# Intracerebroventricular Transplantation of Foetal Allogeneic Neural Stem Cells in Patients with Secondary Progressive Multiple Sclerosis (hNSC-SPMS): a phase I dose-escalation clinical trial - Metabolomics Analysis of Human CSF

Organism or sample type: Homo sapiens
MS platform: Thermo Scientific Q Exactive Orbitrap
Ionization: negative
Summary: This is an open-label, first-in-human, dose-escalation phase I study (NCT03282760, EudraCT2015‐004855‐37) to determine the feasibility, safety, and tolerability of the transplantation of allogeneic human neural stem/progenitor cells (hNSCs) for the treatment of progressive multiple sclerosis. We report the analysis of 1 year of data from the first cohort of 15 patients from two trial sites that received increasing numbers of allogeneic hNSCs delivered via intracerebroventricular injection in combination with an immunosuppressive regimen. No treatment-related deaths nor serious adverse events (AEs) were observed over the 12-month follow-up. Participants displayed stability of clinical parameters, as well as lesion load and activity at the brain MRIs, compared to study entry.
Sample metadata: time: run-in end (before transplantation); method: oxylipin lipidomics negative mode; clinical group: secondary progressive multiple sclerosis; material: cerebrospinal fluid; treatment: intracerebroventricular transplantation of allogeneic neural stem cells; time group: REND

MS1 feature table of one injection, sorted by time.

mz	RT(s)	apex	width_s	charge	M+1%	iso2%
378.7012	49	3.9e4	2	-	-	-
328.9068	49	3.5e4	2	-	-	-
212.8863	49	2.7e4	3	-	-	-
350.7864	49	2.6e4	3	-	-	-
158.8458	49	1.9e5	4	-	-	-
317.8818	49	1.5e5	4	-	-	-
219.8452	49	9.4e4	5	-	-	-
203.7986	49	9.3e4	3	-	-	-
353.8586	49	7.7e4	3	-	-	-
351.8616	49	6.9e4	4	-	-	-
221.8423	49	5.9e4	8	-	-	-
288.7694	49	4.0e4	4	-	-	-
525.7084	49	3.5e4	2	-	-	-
404.6867	49	3.2e4	3	-	-	-
315.8847	50	2.3e5	4	-	-	-
163.8460	50	1.9e5	4	-	-	-
275.9576	50	1.4e5	6	-	-	-
181.8382	50	1.3e5	4	-	-	-
159.8778	50	1.1e5	4	-	-	-
141.8671	50	7.0e4	4	-	-	-
297.9188	50	5.4e4	21	-	-	-
169.8335	50	5.3e4	3	-	-	-
198.0973	50	5.0e4	3	-	-	-
143.8641	50	4.7e4	3	-	-	-
395.8251	50	4.6e4	4	-	-	-
526.7740	50	4.6e4	3	-	-	-
466.8183	50	4.3e4	4	-	-	-
236.8649	50	4.0e4	5	-	-	-
198.8889	50	3.2e4	3	-	-	-
352.7737	50	3.2e4	4	-	-	-
171.8304	50	2.8e4	2	-	-	-
200.8860	50	2.6e4	2	-	-	-
417.8073	50	2.4e4	3	-	-	-
161.8490	50	1.8e5	4	-	-	-
209.8334	50	1.7e5	4	-	-	-
129.8662	50	1.2e5	6	-	-	-
126.8798	50	6.6e4	4	-	-	-
373.8178	50	5.1e4	4	-	-	-
142.8748	50	4.4e4	4	-	-	-
397.8223	50	4.2e4	3	-	-	-
455.7814	50	4.1e4	3	-	-	-
241.7933	50	4.1e4	3	-	-	-
453.7847	50	3.9e4	3	-	-	-
623.9553	50	3.7e4	2	-	-	-
213.1492	50	3.7e4	5	-	-	-
584.7336	50	3.3e4	2	-	-	-
621.9584	50	2.9e4	2	-	-	-
296.0381	50	2.6e4	2	-	-	-
185.8938	50	3.7e4	3	-	-	-
375.8143	50	3.6e4	3	-	-	-
161.8749	51	5.9e4	4	-	-	-
128.8770	51	4.6e4	3	-	-	-
587.9787	51	4.2e4	3	-	-	-
170.9434	51	3.4e4	2	-	-	-
325.8879	51	2.9e4	2	-	-	-
130.9825	51	2.3e4	2	-	-	-
157.8621	51	1.0e5	6	-	-	-
215.8682	51	7.3e4	3	-	-	-
123.8767	51	6.3e4	7	-	-	-
187.8731	51	5.1e4	3	-	-	-
248.9606	51	4.4e4	2	-	-	-
267.9292	51	4.2e4	3	-	-	-
170.8701	51	4.1e4	2	-	-	-
585.9816	51	4.1e4	4	-	-	-
180.9724	51	3.7e4	2	-	-	-
100.9980	51	2.7e4	2	-	-	-
172.8671	51	2.7e4	2	-	-	-
243.7906	51	2.6e4	2	-	-	-
132.9663	51	1.3e5	2	-	-	-
159.8593	51	6.0e4	6	-	-	-
132.9537	51	3.7e4	4	-	-	-
201.8702	51	3.5e4	2	-	-	-
335.9168	51	3.2e4	2	-	-	-
357.9246	51	2.8e4	2	-	-	-
341.9295	52	4.8e4	2	-	-	-
187.0218	52	1.8e5	2	-	-	-
217.9518	52	6.1e4	1	-	-	-
169.8987	52	5.2e4	2	-	-	-
178.9198	53	3.4e5	5	-	-	-
129.0183	53	3.4e5	3	-	-	-
199.9410	53	3.2e5	40	-	-	-
375.0264	53	3.0e5	1	-	-	-
185.9935	53	3.0e5	2	-	-	-
245.9834	53	2.9e5	2	-	-	-
267.0739	53	2.8e5	1	-	-	-
130.0863	53	2.8e5	3	-	-	-
132.8669	53	2.7e5	5	-	-	-
243.0624	53	2.7e5	1	-	-	-
413.9042	53	2.6e5	4	-	-	-
242.0672	53	2.6e5	2	-	-	-
111.0076	53	2.5e5	4	-	-	-
180.0661	53	2.5e5	2	-	-	-
240.0493	53	2.4e5	1	-	-	-
173.0086	53	2.4e5	3	-	-	-
285.0733	53	2.3e5	2	-	-	-
279.0395	53	2.2e5	2	-	-	-
130.0500	53	2.1e5	2	-	-	-
409.0107	53	2.1e5	1	-	-	-
243.9682	53	2.1e5	2	-	-	-
119.0338	53	2.0e5	7	-	-	-
303.0839	53	2.0e5	2	-	-	-
313.0525	53	2.0e5	1	-	-	-
218.1033	53	2.0e5	1	-	-	-
260.0779	53	1.9e5	2	-	-	-
276.0857	53	1.9e5	2	-	-	-
202.0720	53	1.9e5	2	-	-	-
551.1488	53	1.7e5	2	1	46	-
187.9773	53	1.6e5	1	-	-	-
203.0139	53	1.6e5	3	-	-	-
171.9462	53	1.6e5	3	-	-	-
133.0496	53	1.6e5	1	-	-	-
205.0350	53	1.5e5	2	-	-	-
123.9010	53	1.5e5	38	-	-	-
134.8641	53	1.5e5	4	-	-	-
261.0415	53	1.5e5	2	-	-	-
258.9970	53	1.4e5	3	-	-	-
325.0658	53	1.4e5	3	-	-	-
282.0600	53	1.3e5	2	-	-	-
160.0608	53	1.3e5	2	-	-	-
371.0109	53	1.3e5	2	-	-	-
257.0763	53	1.3e5	3	-	-	-
432.9850	53	1.2e5	1	-	-	-
232.9756	53	1.1e5	1	-	-	-
269.9423	53	1.1e5	3	-	-	-
180.9169	53	1.1e5	5	-	-	-
381.0397	53	1.1e5	2	-	-	-
289.9736	53	1.0e5	2	-	-	-
208.9830	53	1.0e5	3	-	-	-
173.9620	53	9.9e4	2	-	-	-
467.9591	53	9.7e4	2	-	-	-
466.9694	53	9.6e4	1	-	-	-
187.9906	53	9.5e4	2	-	-	-
237.0023	53	9.2e4	2	-	-	-
155.9508	53	8.5e4	3	-	-	-
440.0597	53	8.4e4	2	-	-	-
315.0967	53	8.2e4	1	-	-	-
213.0015	53	8.1e4	12	-	-	-
423.0949	53	7.8e4	1	-	-	-
325.0159	53	7.8e4	3	-	-	-
136.8623	53	7.7e4	4	-	-	-
144.0657	53	7.1e4	3	-	-	-
281.0364	53	6.8e4	1	-	-	-
457.9411	53	6.7e4	8	-	-	-
311.9557	53	6.7e4	2	-	-	-
143.9506	53	6.6e4	4	-	-	-
263.0089	53	6.6e4	2	-	-	-
479.9229	53	6.6e4	5	-	-	-
269.0261	53	6.6e4	3	-	-	-
257.9003	53	6.5e4	6	-	-	-
303.0339	53	6.4e4	1	-	-	-
252.9800	53	6.2e4	2	-	-	-
432.1266	53	5.9e4	2	-	-	-
142.9977	53	5.4e4	1	-	-	-
347.8855	53	5.2e4	2	-	-	-
145.0134	53	5.2e4	2	-	-	-
353.9504	53	4.9e4	3	-	-	-
187.0721	53	4.6e4	2	-	-	-
116.0342	53	4.5e4	8	-	-	-
435.9590	53	4.4e4	2	-	-	-
267.9446	53	4.4e4	7	-	-	-
125.8980	53	4.4e4	2	-	-	-
199.0223	53	4.1e4	2	-	-	-
146.0450	53	4.1e4	2	-	-	-
232.9139	53	3.7e4	1	-	-	-
286.9348	53	3.5e4	3	-	-	-
211.8938	53	3.2e4	2	-	-	-
122.8931	53	3.3e5	15	-	-	-
125.0346	53	1.7e5	31	-	-	-
222.0302	53	1.4e5	3	-	-	-
230.0129	53	1.3e5	2	-	-	-
316.9560	53	1.2e5	3	-	-	-
137.0347	53	1.1e5	9	-	-	-
139.0504	53	1.1e5	9	-	-	-
124.8901	53	1.1e5	15	-	-	-
166.0615	53	1.0e5	8	-	-	-
326.9844	53	1.0e5	3	-	-	-
471.8629	53	9.1e4	5	-	-	-
229.9020	53	9.1e4	3	-	-	-
347.9789	53	9.1e4	2	-	-	-
269.0883	53	8.6e4	2	-	-	-
415.9010	53	7.8e4	4	-	-	-
292.9430	53	7.6e4	3	-	-	-
318.9529	53	7.5e4	3	-	-	-
264.8978	53	7.4e4	3	-	-	-
142.0501	53	7.1e4	3	-	-	-
206.9385	53	7.0e4	4	-	-	-
423.9330	53	6.8e4	14	-	-	-
335.9610	53	6.8e4	5	-	-	-
108.0191	53	6.7e4	64	-	-	-
247.0438	53	6.6e4	3	-	-	-
327.0679	53	6.4e4	1	-	-	-
123.0189	53	6.3e4	8	-	-	-
438.9985	53	6.2e4	2	-	-	-
117.0180	53	5.9e4	5	-	-	-
257.9841	53	5.8e4	1	-	-	-
271.9399	53	5.8e4	3	-	-	-
260.9939	53	5.6e4	2	-	-	-
134.0462	53	5.2e4	102	-	-	-
155.0454	53	5.2e4	12	-	-	-
258.9587	53	5.2e4	1	-	-	-
110.0236	53	4.9e4	28	-	-	-
141.0297	53	4.8e4	10	-	-	-
328.9818	53	4.3e4	1	-	-	-
352.8986	53	4.2e4	3	-	-	-
114.0185	53	4.0e4	66	-	-	-
250.9757	53	3.2e4	2	-	-	-
107.9059	53	3.0e4	5	-	-	-
235.9181	53	2.8e5	13	-	-	-
162.9951	53	2.0e5	3	-	-	-
227.9049	53	1.5e5	3	-	-	-
369.9610	53	1.5e5	4	-	-	-
217.8837	53	1.2e5	8	-	-	-
322.8565	53	1.2e5	3	-	-	-
253.8610	53	1.1e5	4	-	-	-
251.8639	53	1.1e5	4	-	-	-
204.9413	53	1.1e5	4	-	-	-
248.9785	53	9.1e4	7	-	-	-
320.8594	53	9.0e4	3	-	-	-
177.0221	53	8.5e4	2	-	-	-
330.8884	53	8.5e4	4	-	-	-
262.9007	53	8.3e4	3	-	-	-
178.0617	53	7.8e4	7	-	-	-
384.9427	53	7.6e4	2	-	-	-
374.9147	53	7.4e4	2	-	-	-
277.9128	53	7.0e4	11	-	-	-
317.8561	53	6.7e4	10	-	-	-
207.9230	53	6.5e4	10	-	-	-
272.9296	53	6.3e4	5	-	-	-
332.8853	53	6.3e4	4	-	-	-
376.9115	53	6.2e4	3	-	-	-
273.0129	53	6.1e4	2	-	-	-
427.9199	53	5.7e4	3	-	-	-
394.9718	53	5.3e4	3	-	-	-
337.0135	53	5.1e4	4	-	-	-
192.9170	53	5.1e4	9	-	-	-
386.8783	53	5.0e4	3	-	-	-
219.0886	53	4.9e4	20	-	-	-
274.9266	53	4.9e4	5	-	-	-
223.9178	53	4.9e4	21	-	-	-
388.8754	53	4.7e4	3	-	-	-
386.9398	53	4.4e4	2	-	-	-
255.8580	53	4.1e4	3	-	-	-
174.0014	53	3.6e4	3	-	-	-
493.8452	53	3.4e4	3	-	-	-
171.0269	54	2.2e5	8	-	-	-
229.0692	54	2.0e5	3	-	-	-
181.9181	54	1.4e5	7	-	-	-
147.9375	54	1.1e5	7	-	-	-
315.8591	54	1.0e5	9	-	-	-
237.9152	54	9.2e4	13	-	-	-
149.0461	54	8.8e4	20	-	-	-
182.9067	54	7.8e4	8	-	-	-
180.0773	54	7.4e4	63	-	-	-
113.0345	54	7.3e4	62	-	-	-
198.9244	54	6.3e4	4	-	-	-
192.9356	54	6.3e4	5	-	-	-
183.9153	54	5.9e4	4	-	-	-
180.9203	54	5.9e4	7	-	-	-
473.8597	54	5.8e4	4	-	-	-
324.8536	54	5.5e4	3	-	-	-
340.9997	54	4.8e4	2	-	-	-
149.0348	54	4.5e4	9	-	-	-
397.8227	54	4.1e4	3	-	-	-
190.0618	54	3.9e4	6	-	-	-
177.0399	54	3.8e4	30	-	-	-
361.8460	54	3.4e4	7	-	-	-
213.0780	54	3.0e4	3	-	-	-
194.9852	54	3.0e4	5	-	-	-
121.0396	54	1.8e5	64	-	-	-
227.0537	54	1.6e5	3	-	-	-
167.8336	54	1.4e5	5	-	-	-
154.9275	54	9.4e4	16	-	-	-
112.0392	54	6.5e4	112	-	-	-
359.8490	54	5.8e4	11	-	-	-
337.8671	54	4.9e4	10	-	-	-
195.9339	54	4.3e4	2	-	-	-
120.8983	54	4.3e4	8	-	-	-
293.8773	54	3.1e4	2	-	-	-
172.9981	54	1.8e5	3	-	-	-
164.8387	54	1.6e5	5	-	-	-
174.0667	54	7.9e4	64	-	-	-
166.8352	54	7.3e4	6	-	-	-
282.9584	54	7.0e4	8	-	-	-
340.9168	54	5.5e4	6	-	-	-
350.9457	54	5.2e4	7	-	-	-
184.9038	54	5.2e4	11	-	-	-
142.0402	54	4.8e4	20	-	-	-
234.8689	54	4.5e4	10	-	-	-
126.0298	54	4.3e4	20	-	-	-
342.9139	54	4.0e4	4	-	-	-
144.9665	54	3.3e4	17	-	-	-
119.9459	54	2.9e4	4	-	-	-
162.8416	55	1.8e5	5	-	-	-
140.0456	55	9.2e4	20	-	-	-
152.0457	55	8.5e4	8	-	-	-
174.8866	55	7.5e4	10	-	-	-
174.9951	55	6.2e4	2	-	-	-
205.0728	55	5.3e4	6	-	-	-
224.9992	55	4.2e4	8	-	-	-
191.0568	55	4.2e4	6	-	-	-
136.8908	55	4.0e4	6	-	-	-
172.0510	55	3.5e4	5	-	-	-
138.9200	55	3.4e4	4	-	-	-
261.8929	55	3.3e4	5	-	-	-
135.0191	55	2.7e4	3	-	-	-
163.0618	55	1.9e5	7	-	-	-
145.0512	55	1.5e5	8	-	-	-
118.0399	55	9.6e4	28	-	-	-
189.0777	55	9.4e4	28	-	-	-
111.0188	55	7.9e4	21	-	-	-
177.0776	55	7.9e4	64	-	-	-
146.0352	55	7.1e4	7	-	-	-
183.0270	55	5.6e4	3	-	-	-
150.0300	55	4.5e4	6	-	-	-
146.8659	55	4.0e4	6	-	-	-
214.0732	55	3.6e4	5	-	-	-
158.0353	55	3.3e4	5	-	-	-
203.0569	55	3.2e4	2	-	-	-
131.8753	55	3.0e4	12	-	-	-
199.0622	55	2.9e4	4	-	-	-
136.0507	56	2.7e5	23	-	-	-
131.0353	56	1.2e5	13	-	-	-
107.0239	56	1.1e5	63	-	-	-
148.9489	56	4.7e4	15	-	-	-
286.8621	56	4.0e4	5	-	-	-
228.0892	56	3.7e4	5	-	-	-
142.9953	56	3.5e4	3	-	-	-
148.0508	56	2.9e5	26	-	-	-
122.0349	56	2.3e5	22	-	-	-
133.0397	56	1.5e5	64	-	-	-
160.0509	56	1.0e5	8	-	-	-
135.0554	56	9.1e4	67	-	-	-
238.9318	56	8.8e4	12	-	-	-
164.0459	56	7.7e4	8	-	-	-
228.9030	56	5.1e4	7	-	-	-
193.0727	56	5.0e4	8	-	-	-
220.8710	56	4.7e4	8	-	-	-
156.0560	56	4.6e4	22	-	-	-
216.0889	56	4.5e4	8	-	-	-
195.1135	56	4.4e4	49	-	-	-
144.8688	56	4.3e4	6	-	-	-
173.8684	56	3.9e4	12	-	-	-
190.0731	56	3.9e4	4	-	-	-
198.0782	56	3.4e4	23	-	-	-
176.9001	56	3.4e4	9	-	-	-
156.9245	56	3.0e4	7	-	-	-
173.1038	56	3.0e4	7	-	-	-
134.0350	56	2.4e5	26	-	-	-
102.9556	56	1.7e5	15	-	-	-
162.0665	56	1.4e5	64	-	-	-
175.0620	56	1.2e5	10	-	-	-
157.0513	56	1.1e5	22	-	-	-
162.0190	56	9.3e4	7	-	-	-
187.0621	56	8.8e4	7	-	-	-
119.0240	56	8.4e4	20	-	-	-
116.0243	56	7.8e4	22	-	-	-
201.0776	56	6.4e4	26	-	-	-
306.9196	56	6.3e4	12	-	-	-
173.0461	56	5.3e4	7	-	-	-
296.8908	56	4.7e4	10	-	-	-
176.0461	56	4.3e4	6	-	-	-
170.9436	56	4.2e4	12	-	-	-
138.0299	56	4.1e4	9	-	-	-
288.8591	56	3.7e4	3	-	-	-
217.0728	56	3.2e4	4	-	-	-
232.0841	56	2.7e4	2	-	-	-
181.0502	57	1.6e5	3	-	-	-
110.0348	57	1.1e5	65	-	-	-
127.8726	57	5.4e4	11	-	-	-
154.8977	57	4.6e4	14	-	-	-
196.0616	57	3.3e4	3	-	-	-
175.0138	57	7.1e4	7	-	-	-
104.9526	57	7.0e4	14	-	-	-
154.9180	57	5.6e4	17	-	-	-
128.8704	57	5.4e4	15	-	-	-
510.8522	57	4.8e4	23	-	-	-
126.8799	58	7.3e4	24	-	-	-
129.8782	58	4.3e4	14	-	-	-
325.8880	58	5.9e4	14	-	-	-
142.0653	58	4.1e4	3	-	-	-
435.9587	58	2.9e4	3	-	-	-
259.9468	58	2.4e4	4	-	-	-
292.9872	58	5.8e4	14	-	-	-
360.9747	58	4.3e4	10	-	-	-
226.9660	58	3.2e4	26	-	-	-
240.9289	58	2.9e4	9	-	-	-
196.0725	58	2.3e4	2	-	-	-
151.0504	59	1.4e5	68	-	-	-
208.9533	59	7.6e4	18	-	-	-
128.8770	59	4.9e4	21	-	-	-
347.9790	59	3.0e4	4	-	-	-
551.1487	59	2.7e4	5	-	-	-
125.8982	59	3.4e4	33	-	-	-
204.9933	59	2.6e4	2	-	-	-
145.9663	59	6.9e4	59	-	-	-
140.0109	59	5.6e4	25	-	-	-
212.0483	59	4.1e4	2	-	-	-
125.8914	59	2.4e4	5	-	-	-
179.0708	59	2.3e4	4	-	-	-
161.9614	60	1.5e5	58	-	-	-
